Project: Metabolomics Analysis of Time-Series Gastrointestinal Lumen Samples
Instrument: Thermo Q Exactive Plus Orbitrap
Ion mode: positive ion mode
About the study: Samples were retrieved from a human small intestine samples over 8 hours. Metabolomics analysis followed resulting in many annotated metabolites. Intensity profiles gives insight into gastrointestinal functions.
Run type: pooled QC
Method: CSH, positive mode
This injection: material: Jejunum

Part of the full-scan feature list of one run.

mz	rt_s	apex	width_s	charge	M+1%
343.2024	198	2.8e5	3	-	-
200.0746	198	2.7e5	16	-	-
625.4502	198	2.5e5	3	-	-
777.5481	198	2.5e5	2	-	-
360.3242	198	2.2e5	3	-	-
298.2752	198	1.8e5	6	-	-
352.2471	198	1.7e5	2	-	-
196.0954	198	1.7e5	3	-	-
923.6722	198	1.6e5	2	-	-
489.3148	199	1.0e6	2	-	-
685.5380	199	7.4e5	2	1	53
721.5614	199	6.7e5	2	-	-
407.3146	199	5.7e5	2	-	-
511.2970	199	4.9e5	2	-	-
300.1459	199	4.8e5	77	-	-
518.3238	199	3.6e5	4	-	-
391.3159	199	2.8e5	4	-	-
506.3415	199	2.7e5	2	-	-
167.0346	199	2.4e5	5	-	-
804.5494	199	2.2e5	2	-	-
760.5200	199	2.1e5	2	-	-
693.4382	199	1.7e5	2	1	61
334.2364	199	1.7e5	3	-	-
394.2947	199	1.4e5	4	-	-
359.3171	199	5.2e5	2	-	-
397.2731	199	4.0e5	2	-	-
576.4199	199	2.8e5	2	-	-
457.1867	199	2.7e5	3	-	-
121.0288	199	2.0e5	6	-	-
298.3118	199	1.9e5	2	-	-
294.2441	199	1.9e5	4	-	-
341.3064	199	1.6e5	2	-	-
214.0323	200	6.1e5	10	1	8
534.3726	200	4.0e5	2	-	-
343.3333	200	2.9e5	11	1	17
525.1744	200	1.8e5	3	-	-
142.9968	200	2.5e5	12	-	-
214.0678	200	1.8e5	8	-	-
359.3284	200	1.5e5	5	-	-
242.1218	201	1.9e5	13	-	-
581.4039	201	1.6e5	3	-	-
596.4181	201	2.5e5	2	-	-
341.3176	201	2.2e5	9	-	-
797.5738	202	1.8e5	2	1	67
256.2282	202	1.7e5	2	-	-
336.3274	202	1.1e6	2	1	20
182.1910	202	6.4e5	274	-	-
459.4170	202	4.4e5	2	1	36
381.3855	202	3.6e5	2	-	-
225.1969	202	1.5e5	6	-	-
358.3090	202	2.4e5	2	-	-
628.1974	202	2.2e5	2	-	-
460.2711	202	1.5e5	8	-	-
407.3149	203	2.6e5	3	-	-
1006.7233	203	1.8e5	4	1	64
214.0747	203	4.3e5	36	-	-
214.1095	203	3.3e5	7	-	-
196.1808	203	1.6e5	5	-	-
310.3116	204	1.5e5	2	-	-
213.2285	204	1.5e5	7	-	-
258.0987	205	1.7e5	14	-	-
214.0362	206	5.1e5	9	-	-
214.0713	206	2.4e5	5	-	-
218.9207	206	1.9e5	13	-	-
350.3068	206	2.6e5	2	-	-
424.8983	206	1.6e5	6	-	-
701.6218	207	4.2e5	2	1	47
779.5633	207	3.1e5	2	1	59
925.5239	207	2.2e5	6	-	-
746.6807	207	1.9e5	2	-	-
278.8944	207	1.9e5	8	-	-
723.6042	207	1.6e5	2	-	-
214.1132	207	1.5e5	6	-	-
459.4171	208	3.6e5	2	-	-
556.4600	208	3.6e5	3	1	45
226.2177	208	3.4e5	12	-	-
256.2282	208	2.2e5	2	-	-
533.3834	208	9.4e5	3	1	32
409.3304	208	3.5e5	2	-	-
142.0044	208	3.2e5	6	-	-
297.2914	208	1.5e5	2	-	-
637.4714	208	1.4e5	2	-	-
528.4280	209	7.4e5	4	1	28
198.1775	209	2.9e5	16	1	24
312.2908	209	2.9e5	2	-	-
263.2381	209	1.5e5	1	-	-
454.2945	210	3.8e5	3	-	-
191.0710	210	2.5e5	3	-	-
626.3510	210	1.8e5	7	-	-
121.0289	210	1.2e6	2	-	-
449.3389	210	8.4e5	4	1	32
481.2553	210	6.9e5	3	-	-
131.1629	210	6.1e5	42	-	-
261.1497	210	4.5e5	3	-	-
209.0816	210	3.5e5	4	-	-
123.0991	210	3.4e5	3	-	-
471.2266	210	3.2e5	4	-	-
200.8831	210	2.7e5	2	-	-
685.2183	210	1.4e5	2	-	-
214.0317	211	7.4e5	10	-	-
458.3491	211	7.3e5	2	-	-
819.5203	211	4.5e5	2	1	60
637.3716	211	4.1e5	3	-	-
549.2438	211	3.0e5	2	-	-
615.3897	211	2.8e5	2	-	-
123.1018	211	2.3e5	3	-	-
200.8884	211	1.6e5	2	-	-
150.0304	211	1.5e5	2	-	-
139.1235	211	7.5e5	56	-	-
779.5636	211	4.2e5	2	1	56
214.1509	211	4.1e5	3	-	-
486.3811	211	2.4e5	2	-	-
214.1025	212	1.1e6	50	-	-
388.3438	212	9.5e5	3	1	26
458.4223	212	8.5e5	2	1	30
472.4380	212	7.8e5	2	1	34
783.5784	212	5.3e5	2	1	77
394.3033	212	5.3e5	2	-	-
444.4063	212	1.7e5	2	-	-
359.3284	213	1.4e5	3	-	-
405.3855	214	4.8e5	2	-	-
447.4327	214	4.3e5	2	-	-
461.4481	214	3.4e5	2	-	-
472.9041	214	2.1e5	12	-	-
214.0678	214	1.5e5	7	-	-
658.4448	214	3.4e5	2	1	36
738.5108	214	2.0e5	5	-	-
395.3150	215	3.8e5	3	1	15
125.1078	215	3.1e5	28	-	-
580.4359	215	2.0e5	3	-	-
346.8823	216	1.6e5	11	-	-
398.8992	216	1.6e5	4	-	-
196.1599	216	1.4e5	4	-	-
352.8991	217	2.6e5	15	-	-
214.1096	217	2.4e5	6	-	-
424.8985	217	1.7e5	11	-	-
448.2399	218	3.6e5	3	1	31
488.4481	218	1.7e5	2	-	-
362.9277	218	4.7e5	24	-	-
142.0043	218	3.2e5	6	-	-
214.1023	218	9.3e5	7	-	-
214.0747	218	4.3e5	15	-	-
214.0312	219	6.1e5	6	-	-
430.9155	219	4.3e5	23	-	-
449.3242	219	3.2e5	3	1	15
608.8791	219	1.5e5	5	-	-
356.9108	220	2.9e5	13	-	-
420.8867	220	2.6e5	13	-	-
214.1130	221	2.2e5	4	-	-
955.5955	221	1.9e5	2	-	-
597.4152	221	8.7e5	2	1	48
430.4270	221	5.6e5	2	1	26
407.3513	221	5.2e5	2	-	-
367.3198	221	2.0e5	2	-	-
987.6943	221	1.9e5	2	1	58
125.1078	222	3.5e5	2	-	-
196.1599	222	1.4e5	5	-	-
142.0043	222	3.7e5	6	-	-
488.8745	222	1.5e5	12	-	-
214.1518	223	3.5e5	4	-	-
172.2066	223	2.0e5	7	-	-
540.8917	223	1.8e5	9	-	-
466.8871	223	1.7e5	10	-	-
196.1622	223	1.5e5	5	-	-
214.1025	223	8.9e5	9	-	-
312.3274	223	6.8e5	3	1	18
159.0272	223	1.6e5	10	-	-
294.9401	224	2.3e5	13	-	-
341.3178	224	2.2e5	17	-	-
214.0679	224	1.8e5	6	-	-
808.5164	224	1.6e5	3	1	35
781.5795	224	8.4e5	3	1	49
214.0348	224	6.3e5	6	-	-
214.1061	224	4.4e5	32	-	-
343.3334	224	2.9e5	20	-	-
624.4499	224	1.8e5	3	-	-
214.9576	224	1.5e5	9	-	-
213.2287	224	1.5e5	3	-	-
320.2572	224	4.5e5	5	-	-
590.4357	224	3.2e5	2	1	41
576.4200	224	3.0e5	2	1	35
350.2555	224	2.2e5	13	-	-
359.3283	224	2.2e5	6	-	-
481.2860	224	1.4e5	2	-	-
476.3306	225	1.2e6	3	1	32
546.4093	225	1.1e6	3	1	33
393.2916	225	1.0e6	8	1	14
560.4251	225	1.0e6	3	1	35
459.3041	225	8.7e5	2	1	33
140.0687	225	7.7e5	3	-	-
236.1686	225	7.2e5	4	-	-
489.3147	225	4.5e5	2	1	35
534.3727	225	3.1e5	3	-	-
396.3964	225	3.1e5	3	-	-
441.3744	225	2.9e5	2	-	-
506.3413	225	1.7e5	2	-	-
532.3937	225	1.5e5	2	-	-
355.3697	225	1.4e5	2	-	-
297.2630	225	1.4e5	4	-	-
321.3164	225	4.1e5	2	-	-
